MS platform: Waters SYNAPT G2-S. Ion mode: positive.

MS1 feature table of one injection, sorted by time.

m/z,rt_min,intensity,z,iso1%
496.420,9.31,6.1e3,-,-
479.393,9.31,1.9e3,-,-
747.465,9.31,1.4e3,1,46
511.359,9.31,1.3e3,1,36
638.607,9.31,1.1e3,1,44
339.158,9.31,7.5e2,-,-
717.562,9.31,5.5e2,-,-
527.333,9.31,5.2e2,-,-
638.483,9.32,7.9e3,1,42
435.367,9.32,5.6e3,-,-
594.456,9.32,4.0e3,1,32
452.394,9.32,4.0e3,-,-
555.386,9.32,3.4e3,1,36
309.279,9.32,3.4e3,1,24
347.316,9.32,3.3e3,-,-
659.413,9.32,2.6e3,1,47
325.271,9.32,2.4e3,-,-
571.359,9.32,2.4e3,1,36
703.441,9.32,2.1e3,1,30
385.272,9.32,1.9e3,-,-
151.097,9.32,1.9e3,-,-
369.297,9.32,1.8e3,-,-
533.404,9.32,1.6e3,1,33
665.485,9.32,1.5e3,1,42
550.430,9.32,1.2e3,1,34
195.123,9.32,1.1e3,-,-
704.438,9.32,1.1e3,-,-
687.464,9.32,9.6e2,-,-
731.491,9.32,7.2e2,-,-
499.153,9.32,5.6e2,-,-
820.561,9.32,4.3e2,-,-
599.413,9.34,3.8e3,1,60
577.430,9.34,3.7e3,-,-
615.387,9.34,2.9e3,1,39
621.456,9.34,2.8e3,1,33
643.439,9.34,2.1e3,-,-
703.434,9.34,1.8e3,1,34
473.306,9.34,1.1e3,-,-
709.506,9.34,7.6e2,1,53
689.479,9.34,5.3e2,-,-
775.520,9.34,4.1e2,-,-
734.543,9.36,4.2e2,-,-
550.343,9.38,7.0e2,-,-
215.126,9.38,5.3e2,-,-
371.163,9.39,8.1e2,-,-
469.353,9.39,5.8e2,-,-
694.634,9.39,5.1e2,-,-
904.696,9.41,1.7e3,-,-
758.565,9.41,1.4e3,1,44
387.137,9.41,1.0e3,-,-
401.238,9.41,9.7e2,-,-
841.585,9.41,6.1e2,1,68
827.638,9.41,5.7e2,-,-
403.111,9.41,5.2e2,-,-
566.393,9.41,4.4e2,-,-
814.577,9.44,2.8e3,-,-
355.284,9.44,2.6e3,-,-
820.650,9.44,2.4e3,-,-
794.594,9.44,2.3e3,-,-
544.455,9.44,2.0e3,-,-
549.412,9.44,1.5e3,1,29
516.426,9.44,1.4e3,-,-
830.542,9.44,1.4e3,-,-
327.253,9.44,1.3e3,-,-
836.613,9.44,1.2e3,1,44
796.738,9.44,1.2e3,-,-
395.206,9.44,1.0e3,-,-
815.653,9.44,9.8e2,-,-
794.721,9.44,9.2e2,-,-
313.274,9.44,8.7e2,-,-
777.621,9.44,8.6e2,-,-
808.740,9.44,8.1e2,-,-
822.757,9.44,7.9e2,-,-
719.519,9.44,6.9e2,-,-
768.706,9.44,6.7e2,-,-
848.772,9.44,6.0e2,-,-
821.740,9.44,6.0e2,-,-
898.776,9.44,6.0e2,-,-
782.719,9.44,5.8e2,-,-
714.534,9.44,5.8e2,1,47
827.708,9.44,5.8e2,1,48
855.682,9.44,5.5e2,-,-
773.661,9.44,5.4e2,-,-
799.680,9.44,4.9e2,1,68
583.403,9.44,4.8e2,-,-
784.578,9.44,4.6e2,1,51
844.689,9.44,4.4e2,-,-
790.590,9.44,4.3e2,-,-
908.716,9.44,4.2e2,-,-
694.549,9.44,4.1e2,-,-
425.410,9.46,1.6e3,1,17
906.677,9.46,6.8e2,-,-
533.308,9.46,5.6e2,-,-
869.696,9.46,5.3e2,1,69
236.167,9.46,4.5e2,-,-
891.669,9.46,4.3e2,1,86
789.623,9.46,4.2e2,-,-
760.603,9.46,4.2e2,1,78
368.425,9.47,6.9e3,1,28
279.093,9.47,1.9e3,-,-
819.606,9.47,7.9e2,1,42
829.670,9.47,7.1e2,1,44
789.635,9.47,6.3e2,1,48
539.373,9.47,5.1e2,-,-
814.561,9.47,4.6e2,-,-
801.635,9.47,4.5e2,1,69
479.334,9.47,4.4e2,-,-
818.617,9.49,2.1e3,1,32
283.263,9.49,1.6e3,-,-
817.665,9.49,9.1e2,1,67
843.682,9.49,7.7e2,1,41
594.366,9.49,7.3e2,-,-
836.621,9.49,6.3e2,-,-
768.545,9.49,5.6e2,-,-
538.431,9.49,5.2e2,-,-
702.535,9.49,4.9e2,-,-
775.598,9.51,1.2e3,-,-
411.309,9.51,4.5e2,-,-
730.564,9.52,2.2e3,1,58
481.292,9.52,1.0e3,-,-
733.541,9.52,6.5e2,-,-
421.348,9.52,5.9e2,-,-
795.637,9.52,5.5e2,-,-
686.540,9.54,2.6e3,1,38
284.294,9.54,1.3e3,-,-
601.434,9.54,6.3e2,-,-
642.513,9.56,3.1e3,1,40
777.544,9.56,8.9e2,-,-
539.378,9.56,6.8e2,-,-
703.486,9.56,4.5e2,-,-
598.486,9.58,3.8e3,-,-
554.461,9.58,3.6e3,-,-
732.502,9.58,8.2e2,-,-
750.606,9.58,7.9e2,1,55
734.527,9.58,7.1e2,1,62
963.729,9.58,4.7e2,-,-
175.133,9.58,4.4e2,-,-
689.490,9.59,5.5e3,-,-
711.503,9.59,4.2e3,-,-
510.436,9.59,3.5e3,-,-
385.235,9.59,1.3e3,-,-
401.208,9.59,8.9e2,-,-
777.630,9.59,5.8e2,-,-
593.344,9.59,4.5e2,-,-
667.478,9.61,7.8e3,-,-
405.357,9.61,3.5e3,-,-
449.382,9.61,2.0e3,-,-
466.410,9.61,1.7e3,-,-
361.331,9.61,1.6e3,-,-
383.314,9.61,7.3e2,-,-
750.616,9.61,6.8e2,1,64
339.287,9.61,6.3e2,-,-
826.618,9.61,6.0e2,-,-
621.358,9.61,5.8e2,-,-
691.492,9.61,5.1e2,-,-
481.869,9.61,4.7e2,-,-
734.537,9.61,4.1e2,-,-
395.167,9.63,5.1e2,-,-
623.952,9.64,8.8e3,-,-
776.624,9.64,1.8e3,-,-
439.426,9.64,8.7e2,-,-
797.555,9.64,6.1e2,-,-
732.600,9.64,5.3e2,1,71
414.427,9.66,4.2e2,-,-
557.412,9.68,7.4e3,2,65
392.314,9.68,9.0e2,-,-
357.212,9.68,7.3e2,-,-
408.288,9.68,4.3e2,-,-
423.322,9.71,1.3e3,-,-
732.510,9.71,9.8e2,-,-
171.149,9.71,7.2e2,-,-
522.385,9.71,6.5e2,-,-
843.666,9.71,6.2e2,-,-
550.411,9.71,6.1e2,-,-
816.597,9.71,5.4e2,-,-
672.529,9.71,5.3e2,-,-
399.324,9.71,4.7e2,-,-
347.315,9.71,4.6e2,-,-
555.387,9.71,4.1e2,-,-
737.554,9.71,4.1e2,-,-
493.350,9.72,9.9e2,-,-
496.355,9.72,4.2e2,-,-
491.373,9.74,6.6e3,-,-
772.572,9.74,6.5e2,1,52
391.340,9.74,5.6e2,-,-
920.689,9.76,5.7e3,-,-
469.359,9.76,1.8e3,-,-
496.420,9.76,8.5e2,-,-
584.471,9.76,8.4e2,1,36
628.500,9.76,7.5e2,-,-
462.291,9.76,6.3e2,-,-
517.335,9.76,4.6e2,-,-
536.612,9.76,4.5e2,-,-
877.665,9.78,2.5e3,1,36
519.404,9.78,1.2e3,2,57
540.447,9.78,1.1e3,-,-
510.891,9.78,9.3e2,2,46
732.501,9.78,6.3e2,-,-
682.514,9.78,6.2e2,-,-
577.335,9.78,5.6e2,-,-
